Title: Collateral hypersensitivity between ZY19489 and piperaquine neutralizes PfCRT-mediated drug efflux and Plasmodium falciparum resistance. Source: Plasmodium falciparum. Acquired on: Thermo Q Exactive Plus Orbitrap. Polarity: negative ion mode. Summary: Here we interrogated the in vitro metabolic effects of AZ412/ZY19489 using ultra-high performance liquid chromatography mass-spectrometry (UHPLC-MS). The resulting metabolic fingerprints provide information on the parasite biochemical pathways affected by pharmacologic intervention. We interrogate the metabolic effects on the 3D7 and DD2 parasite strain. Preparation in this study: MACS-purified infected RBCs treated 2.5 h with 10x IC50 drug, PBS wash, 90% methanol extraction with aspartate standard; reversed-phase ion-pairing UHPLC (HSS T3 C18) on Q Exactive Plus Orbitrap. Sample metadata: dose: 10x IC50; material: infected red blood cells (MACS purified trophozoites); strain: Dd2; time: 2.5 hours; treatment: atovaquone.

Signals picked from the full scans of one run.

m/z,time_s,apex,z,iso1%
477.317,1293,1.1e5,-,-
392.246,1294,1.2e5,1,28
510.428,1294,1.1e5,-,-
403.297,1294,1.4e5,1,24
406.261,1295,6.5e5,1,26
393.313,1295,3.3e5,1,23
399.360,1295,3.2e5,1,26
457.285,1295,7.5e4,-,-
672.190,1296,2.9e5,1,39
644.195,1296,2.5e5,1,38
650.140,1296,2.0e5,1,44
660.169,1296,1.7e5,1,45
447.337,1296,1.4e5,1,25
668.172,1296,1.2e5,1,41
511.376,1296,1.2e5,-,-
796.524,1296,6.9e4,-,-
471.381,1297,4.9e5,1,29
269.213,1297,3.8e5,1,18
790.128,1297,2.2e5,1,43
411.243,1297,7.9e4,-,-
702.216,1297,7.8e4,1,43
306.208,1297,4.1e5,1,20
561.447,1297,7.6e4,-,-
477.371,1298,8.0e4,-,-
313.250,1298,7.3e4,-,-
425.340,1298,5.1e5,1,27
517.440,1298,1.9e5,1,33
795.520,1298,1.4e5,-,-
487.357,1298,1.1e5,-,-
474.264,1298,1.0e5,-,-
361.272,1298,8.8e4,-,-
417.221,1298,7.8e4,-,-
371.329,1299,1.7e5,1,22
499.340,1299,1.3e5,-,-
472.413,1299,1.2e5,1,32
512.408,1299,1.0e5,-,-
412.392,1299,9.0e4,-,-
372.313,1299,7.4e4,-,-
489.278,1299,6.9e4,-,-
299.260,1300,4.3e5,1,22
431.314,1300,3.5e5,1,26
407.270,1300,1.3e5,-,-
416.303,1300,8.0e4,-,-
401.259,1300,7.0e4,-,-
403.275,1301,1.4e5,-,-
429.354,1301,9.8e4,-,-
404.306,1301,3.0e5,-,-
334.241,1301,1.4e5,-,-
378.249,1301,1.4e5,-,-
406.303,1301,8.7e4,-,-
267.233,1301,8.2e4,-,-
377.252,1301,7.5e4,-,-
431.324,1301,7.5e4,-,-
304.229,1302,4.0e5,1,22
474.397,1302,3.8e5,-,-
519.400,1302,3.8e5,1,27
531.456,1302,2.3e5,1,29
518.404,1302,1.8e5,-,-
471.345,1302,1.5e5,-,-
467.386,1302,1.1e5,1,29
540.475,1302,7.3e4,-,-
496.384,1302,7.1e4,-,-
827.759,1303,7.2e4,-,-
495.379,1304,3.2e5,-,-
395.365,1304,2.5e5,1,29
445.321,1304,2.0e5,1,26
373.264,1304,1.8e5,1,18
444.389,1304,1.2e5,-,-
431.342,1304,7.6e4,-,-
397.381,1304,3.3e5,1,24
460.377,1304,2.9e5,1,24
412.319,1305,9.0e4,-,-
443.386,1306,3.9e5,-,-
441.334,1306,2.5e5,1,24
495.345,1306,1.3e5,1,30
792.722,1306,1.2e5,1,57
424.344,1306,4.8e5,1,30
414.316,1306,4.2e5,-,-
528.475,1306,3.0e5,1,37
378.339,1306,1.5e5,-,-
416.313,1306,1.4e5,1,28
466.391,1306,1.1e5,-,-
337.206,1307,4.8e5,1,16
466.318,1307,1.2e5,-,-
501.355,1307,7.4e4,-,-
469.402,1308,1.7e5,1,20
332.224,1308,1.5e5,1,25
429.370,1308,1.2e5,-,-
330.266,1308,8.1e4,-,-
448.308,1309,9.2e4,-,-
540.439,1309,9.9e4,-,-
418.293,1310,1.6e5,-,-
394.333,1310,7.3e4,-,-
470.397,1310,4.5e5,1,27
401.303,1310,3.8e5,1,21
454.355,1310,2.6e5,1,27
473.397,1310,1.6e5,-,-
337.287,1310,1.5e5,-,-
349.251,1310,1.1e5,-,-
409.272,1310,7.4e4,-,-
307.196,1311,5.0e5,1,18
314.271,1311,9.7e4,-,-
597.306,1311,8.6e4,-,-
449.352,1311,8.3e4,-,-
344.281,1312,9.7e4,-,-
459.324,1312,7.4e4,-,-
339.201,1312,6.3e5,1,20
417.334,1312,1.8e5,1,24
366.227,1312,1.3e5,-,-
345.245,1312,9.5e4,-,-
313.239,1312,8.8e4,-,-
346.241,1313,4.8e5,1,16
390.249,1313,2.3e5,1,20
357.313,1313,2.2e5,1,24
403.319,1313,1.5e5,-,-
554.455,1313,1.3e5,1,37
389.253,1313,1.2e5,-,-
271.228,1313,3.6e5,1,18
653.303,1313,1.2e5,1,40
518.443,1314,1.5e5,-,-
537.426,1314,1.3e5,-,-
345.277,1314,7.1e4,-,-
489.278,1314,1.0e5,1,36
427.404,1314,9.4e4,1,43
420.277,1315,2.4e5,1,29
326.271,1315,1.9e5,1,22
459.337,1315,1.5e5,1,31
561.447,1315,1.1e5,-,-
517.440,1316,5.0e5,-,-
286.239,1316,4.5e5,1,15
523.379,1316,3.3e5,1,27
493.400,1316,1.4e5,1,23
516.444,1316,1.2e5,-,-
364.287,1316,1.2e5,1,29
561.407,1316,9.8e4,-,-
487.263,1316,9.2e4,-,-
532.419,1316,4.1e5,-,-
625.337,1316,8.7e4,-,-
605.414,1316,7.2e4,-,-
855.790,1317,3.7e5,1,59
877.772,1317,1.8e5,1,52
485.350,1317,1.1e5,1,40
883.821,1317,9.1e4,1,69
492.407,1317,2.2e5,-,-
757.669,1317,1.7e5,1,45
449.339,1317,1.5e5,1,28
560.411,1317,9.8e4,-,-
503.424,1317,8.9e4,-,-
365.247,1317,7.6e4,-,-
441.407,1318,1.2e5,1,32
460.290,1318,9.1e4,-,-
510.428,1318,7.7e4,-,-
416.284,1319,1.0e5,-,-
339.302,1319,2.6e5,1,21
485.433,1319,1.7e5,1,28
408.277,1319,1.7e5,1,25
442.366,1319,1.6e5,1,23
373.272,1319,1.2e5,-,-
453.407,1319,8.4e4,-,-
266.213,1320,2.1e5,1,18
527.444,1320,9.6e4,1,36
338.271,1320,2.7e5,1,23
381.233,1320,2.2e5,1,19
425.267,1321,7.7e4,-,-
297.244,1322,2.0e5,1,19
478.318,1322,1.1e5,-,-
272.224,1322,5.7e5,1,15
425.340,1322,5.3e5,1,27
487.357,1322,1.2e5,1,24
324.255,1322,1.2e5,-,-
379.298,1322,1.0e5,-,-
378.249,1322,8.1e4,-,-
540.402,1322,6.9e4,-,-
397.381,1323,1.4e5,1,29
507.345,1323,1.1e5,1,32
460.377,1323,1.0e5,-,-
433.357,1323,2.4e5,1,24
500.371,1323,8.6e4,-,-
499.340,1323,7.7e4,-,-
483.345,1324,4.2e5,1,26
339.291,1324,1.3e5,1,24
495.379,1325,4.3e5,1,27
474.397,1325,3.8e5,-,-
519.400,1325,3.0e5,1,27
509.363,1325,1.5e5,1,27
518.404,1325,1.4e5,-,-
428.314,1325,2.1e5,1,20
304.229,1326,6.4e5,1,21
597.306,1326,3.0e5,1,30
459.337,1326,1.5e5,1,28
359.293,1326,1.2e5,1,22
393.350,1326,7.4e4,-,-
395.365,1327,8.8e4,-,-
431.342,1327,1.6e5,1,26
578.492,1327,6.9e4,1,44
596.575,1328,1.7e5,1,40
361.259,1328,9.6e4,-,-
317.251,1329,5.0e5,1,19
425.259,1329,1.4e5,1,22
316.255,1329,1.3e5,-,-
